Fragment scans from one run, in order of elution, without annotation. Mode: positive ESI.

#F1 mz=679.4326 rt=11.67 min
189.136 / 0.127
199.150 / 0.118
273.073 / 0.119
305.250 / 0.127
317.231 / 0.137
321.255 / 0.137
349.279 / 0.134
350.200 / 0.148
351.258 / 0.572
351.311 / 0.143
352.259 / 0.251
377.325 / 0.156
401.279 / 0.266
559.371 / 0.153
619.409 / 0.185
677.386 / 0.124
677.470 / 0.155
679.430 / 1.000

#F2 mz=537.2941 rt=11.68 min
187.063 / 0.021
422.251 / 0.036
435.264 / 0.033
436.272 / 0.020
437.274 / 0.080
438.276 / 0.039
449.242 / 0.043
463.258 / 0.026
464.262 / 0.019
494.271 / 0.032
508.256 / 0.039
509.300 / 0.307
510.303 / 0.151
511.303 / 0.031
521.266 / 0.029
522.271 / 0.094
523.275 / 0.030
537.296 / 1.000

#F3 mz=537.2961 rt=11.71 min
407.232 / 0.016
422.253 / 0.039
423.260 / 0.017
435.261 / 0.030
436.269 / 0.045
437.277 / 0.122
438.280 / 0.039
449.241 / 0.041
463.258 / 0.023
465.308 / 0.018
508.256 / 0.046
509.300 / 0.394
510.303 / 0.166
511.305 / 0.035
521.265 / 0.018
522.270 / 0.079
523.276 / 0.034
537.296 / 1.000

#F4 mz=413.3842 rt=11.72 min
105.069 / 0.108
122.103 / 0.112
133.101 / 0.128
141.967 / 0.117
145.106 / 0.105
149.098 / 1.000
150.101 / 0.312
155.987 / 0.140
189.130 / 0.959
191.068 / 0.110
203.140 / 0.145
204.155 / 0.120
212.069 / 0.157
251.186 / 0.117
253.064 / 0.120
289.134 / 0.149
296.149 / 0.120
411.307 / 0.132

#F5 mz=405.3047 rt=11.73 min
96.045 / 0.071
121.108 / 0.077
131.088 / 0.075
133.103 / 0.081
141.055 / 0.077
183.124 / 0.086
197.130 / 0.086
260.210 / 0.082
286.154 / 0.109
290.234 / 0.081
308.110 / 0.073
311.195 / 0.093
335.216 / 0.073
349.152 / 0.087
349.230 / 0.072
353.230 / 0.081
364.208 / 0.072
405.304 / 1.000

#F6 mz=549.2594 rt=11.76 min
421.253 / 0.009
448.239 / 0.009
461.205 / 0.014
461.241 / 0.020
462.250 / 0.015
477.269 / 0.012
478.263 / 0.010
489.243 / 0.011
490.244 / 0.066
491.244 / 0.011
493.270 / 0.009
495.281 / 0.009
506.246 / 0.016
521.263 / 0.064
522.265 / 0.018
523.276 / 0.036
524.283 / 0.021
549.260 / 1.000

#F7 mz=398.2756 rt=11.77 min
95.090 / 0.116
109.103 / 0.177
121.103 / 0.193
131.050 / 0.233
135.047 / 1.000
135.118 / 0.190
136.048 / 0.127
138.097 / 0.144
149.134 / 0.133
161.062 / 0.161
175.077 / 0.114
217.193 / 0.140
219.179 / 0.178
255.102 / 0.125
276.234 / 0.228
313.186 / 0.205
315.201 / 0.121
398.277 / 0.833

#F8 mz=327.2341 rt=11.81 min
95.089 / 0.116
103.054 / 0.193
110.109 / 0.106
116.967 / 0.122
122.075 / 0.113
136.127 / 0.123
143.085 / 0.115
147.117 / 0.122
163.152 / 0.127
212.005 / 0.125
237.145 / 0.127
246.137 / 0.136
247.139 / 0.116
256.265 / 0.109
269.092 / 0.129
274.229 / 0.116
303.674 / 0.118
327.234 / 1.000

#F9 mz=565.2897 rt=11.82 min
97.029 / 0.041
149.098 / 0.045
159.083 / 0.034
191.805 / 0.035
228.901 / 0.040
249.108 / 0.037
474.253 / 0.044
491.237 / 0.042
494.334 / 0.037
497.331 / 0.035
507.251 / 0.076
508.252 / 0.079
533.250 / 0.051
534.260 / 0.086
535.243 / 0.057
537.300 / 0.072
563.273 / 0.037
565.290 / 1.000

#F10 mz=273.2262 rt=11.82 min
97.069 / 0.229
107.089 / 0.168
111.082 / 0.405
119.091 / 0.174
135.078 / 0.206
145.100 / 0.194
147.117 / 0.305
161.094 / 0.188
162.106 / 0.214
175.112 / 0.186
176.115 / 0.204
201.164 / 0.200
212.153 / 0.170
213.167 / 0.202
217.162 / 0.210
258.204 / 0.260
271.292 / 0.268
273.225 / 1.000

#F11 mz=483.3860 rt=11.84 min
140.064 / 0.125
140.995 / 0.128
147.117 / 0.177
159.120 / 0.114
165.090 / 0.124
173.995 / 0.172
185.975 / 0.111
186.021 / 0.110
217.082 / 0.119
226.184 / 0.111
293.112 / 0.110
304.953 / 0.128
316.169 / 0.117
350.102 / 0.110
463.385 / 0.128
465.408 / 0.117
481.372 / 1.000
483.387 / 0.933

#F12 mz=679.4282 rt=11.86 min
149.140 / 0.158
301.209 / 0.161
305.210 / 0.200
321.241 / 0.193
322.247 / 0.136
337.208 / 0.143
339.175 / 0.138
349.265 / 0.185
351.260 / 0.346
375.234 / 0.141
377.358 / 0.161
379.286 / 0.383
380.285 / 0.150
519.364 / 0.188
559.386 / 0.136
619.405 / 0.371
677.473 / 0.138
679.429 / 1.000

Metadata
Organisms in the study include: Homo sapiens, Rattus norvegicus
Instrument: maXis
Preparation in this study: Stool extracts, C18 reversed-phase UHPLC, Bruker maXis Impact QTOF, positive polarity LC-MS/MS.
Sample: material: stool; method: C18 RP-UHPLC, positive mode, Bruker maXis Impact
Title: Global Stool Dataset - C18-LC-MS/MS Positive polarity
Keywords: Stool
